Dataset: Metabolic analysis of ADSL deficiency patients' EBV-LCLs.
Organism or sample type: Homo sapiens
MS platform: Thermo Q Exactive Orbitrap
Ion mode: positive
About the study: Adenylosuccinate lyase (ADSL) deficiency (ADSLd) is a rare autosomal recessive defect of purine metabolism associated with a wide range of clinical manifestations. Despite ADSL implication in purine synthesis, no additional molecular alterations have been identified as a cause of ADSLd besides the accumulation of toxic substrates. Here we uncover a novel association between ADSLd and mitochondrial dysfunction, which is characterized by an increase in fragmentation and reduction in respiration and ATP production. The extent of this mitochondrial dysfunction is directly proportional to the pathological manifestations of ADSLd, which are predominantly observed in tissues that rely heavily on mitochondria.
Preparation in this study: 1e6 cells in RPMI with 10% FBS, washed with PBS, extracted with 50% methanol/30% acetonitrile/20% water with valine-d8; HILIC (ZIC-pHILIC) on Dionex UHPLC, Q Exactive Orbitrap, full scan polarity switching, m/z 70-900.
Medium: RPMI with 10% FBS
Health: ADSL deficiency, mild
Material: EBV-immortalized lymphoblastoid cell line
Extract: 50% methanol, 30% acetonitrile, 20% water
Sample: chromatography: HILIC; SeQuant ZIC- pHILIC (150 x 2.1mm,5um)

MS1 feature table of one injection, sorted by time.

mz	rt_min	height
720.366	12.46	1.5e5
223.133	12.46	9.1e4
520.333	12.46	8.2e4
706.082	12.48	9.7e5
422.036	12.48	7.8e5
104.096	12.48	4.9e5
240.925	12.48	3.5e5
706.655	12.48	3.1e5
766.623	12.48	2.6e5
830.673	12.48	2.2e5
823.928	12.48	2.0e5
766.853	12.48	1.9e5
238.092	12.48	1.7e5
104.077	12.48	1.5e5
665.039	12.48	1.1e5
838.667	12.48	8.6e4
142.948	12.50	9.2e5
405.009	12.50	7.4e5
104.111	12.50	4.5e5
617.697	12.50	4.0e5
460.824	12.50	3.2e5
104.119	12.50	2.8e5
589.044	12.50	2.3e5
273.037	12.50	1.9e5
203.007	12.50	1.7e5
706.797	12.50	1.6e5
104.114	12.50	1.1e5
291.047	12.50	1.1e5
567.062	12.50	9.8e4
534.856	12.50	8.8e4
618.574	12.53	1.9e5
133.061	12.53	7.9e4
706.225	12.55	1.0e6
706.512	12.55	4.5e5
618.449	12.55	3.6e5
712.008	12.55	2.7e5
720.080	12.55	1.1e5
823.259	12.55	1.0e5
630.445	12.55	9.9e4
706.368	12.57	6.5e5
291.130	12.57	4.2e5
705.796	12.57	3.4e5
720.222	12.57	1.6e5
482.806	12.57	8.8e4
823.762	12.59	3.2e5
177.051	12.59	1.6e5
618.700	12.59	1.5e5
708.655	12.59	9.5e4
134.045	12.61	2.1e5
167.082	12.61	1.5e5
705.939	12.63	7.2e5
183.975	12.63	3.0e5
823.594	12.63	2.7e5
830.506	12.63	2.3e5
766.700	12.63	2.2e5
250.988	12.63	1.6e5
251.164	12.63	9.0e4
142.123	12.63	8.9e4
303.047	12.63	8.8e4
252.159	12.63	8.3e4
823.427	12.65	3.2e5
619.947	12.65	1.3e5
152.057	12.65	8.1e4
132.077	12.67	4.7e5
364.065	12.67	2.3e5
338.902	12.67	1.9e5
620.198	12.67	9.1e4
260.197	12.69	1.8e5
101.107	12.69	8.1e4
436.879	12.74	1.5e5
708.367	12.74	1.2e5
620.073	12.74	1.2e5
452.843	12.74	1.1e5
391.109	12.76	1.4e5
153.091	12.76	9.5e4
184.133	12.76	8.0e4
374.107	12.78	7.5e5
243.072	12.78	1.2e5
478.835	12.78	9.4e4
484.276	12.80	1.4e5
708.510	12.80	1.0e5
258.662	12.82	1.7e5
265.112	12.84	8.2e5
277.103	12.84	4.3e5
422.036	12.86	5.6e5
405.009	12.88	2.3e5
744.082	12.88	1.4e5
122.071	12.88	1.4e5
179.107	12.88	8.5e4
621.068	12.93	8.9e5
458.861	12.93	1.6e5
426.991	12.93	1.4e5
380.337	12.93	8.5e4
707.217	12.93	8.3e4
360.884	12.95	2.1e5
703.646	12.95	1.1e5
705.644	12.95	1.1e5
701.781	12.97	8.9e4
723.931	12.99	4.3e5
98.984	12.99	3.4e5
844.251	12.99	2.2e5
703.499	12.99	1.6e5
380.858	12.99	1.6e5
307.083	13.01	2.6e5
273.167	13.01	8.6e4
500.817	13.01	8.4e4
613.159	13.03	3.9e5
723.644	13.03	1.8e5
612.185	13.03	8.7e4
827.754	13.05	9.8e5
724.217	13.05	3.4e5
844.418	13.05	3.0e5
831.586	13.05	2.0e5
78.880	13.05	1.1e5
78.896	13.05	1.1e5
710.650	13.07	9.0e5
712.363	13.07	8.0e5
724.073	13.07	5.0e5
844.585	13.07	2.9e5
712.648	13.07	2.8e5
707.644	13.07	2.2e5
766.931	13.07	1.9e5
212.109	13.07	1.8e5
831.420	13.07	1.8e5
832.085	13.07	1.8e5
707.501	13.07	1.7e5
78.881	13.07	1.5e5
703.359	13.07	1.4e5
232.118	13.07	1.3e5
711.862	13.07	1.2e5
709.505	13.07	1.2e5
712.005	13.07	1.1e5
225.123	13.07	8.9e4
128.107	13.07	8.4e4
828.924	13.09	5.0e5
529.987	13.09	4.7e5
723.787	13.09	4.0e5
212.105	13.09	3.8e5
212.103	13.09	2.3e5
703.788	13.09	1.5e5
713.073	13.09	1.5e5
724.645	13.09	1.4e5
572.001	13.09	1.1e5
480.843	13.09	9.9e4
78.865	13.09	9.8e4
621.819	13.11	8.3e5
712.220	13.11	7.1e5
525.030	13.11	4.1e5
170.081	13.11	1.9e5
707.788	13.11	1.4e5
825.585	13.11	1.3e5
78.913	13.11	1.1e5
78.912	13.11	9.4e4
712.506	13.14	4.7e5
746.098	13.14	4.3e5
623.444	13.14	3.2e5
711.934	13.14	2.9e5
699.781	13.14	1.5e5
78.897	13.14	1.3e5
229.118	13.14	1.2e5
134.118	13.14	1.2e5
247.129	13.14	1.1e5
169.097	13.14	1.0e5
627.949	13.14	8.8e4
213.094	13.16	3.4e5
710.937	13.16	2.0e5
215.103	13.16	1.3e5
217.118	13.16	1.3e5
444.032	13.16	1.3e5
205.155	13.16	8.7e4
78.864	13.16	8.1e4
820.918	13.16	7.8e4
830.588	13.18	3.2e5
348.070	13.18	3.1e5
831.753	13.18	2.8e5
623.568	13.18	2.4e5
699.641	13.18	1.5e5
199.108	13.18	1.4e5
703.501	13.18	1.4e5
218.102	13.18	1.3e5
228.123	13.18	1.3e5
703.644	13.18	1.1e5
212.112	13.18	1.0e5
182.081	13.18	9.7e4
211.108	13.18	9.3e4
254.139	13.18	8.2e4
621.945	13.20	4.0e5
570.999	13.20	3.5e5
520.333	13.20	8.8e4
210.113	13.20	8.0e4
712.076	13.22	6.4e5
404.025	13.22	4.1e5
831.088	13.22	3.5e5
240.142	13.22	2.8e5
215.094	13.22	2.0e5
622.070	13.22	1.8e5
699.499	13.22	1.7e5
844.919	13.22	1.7e5
724.503	13.22	1.4e5
623.694	13.22	1.2e5
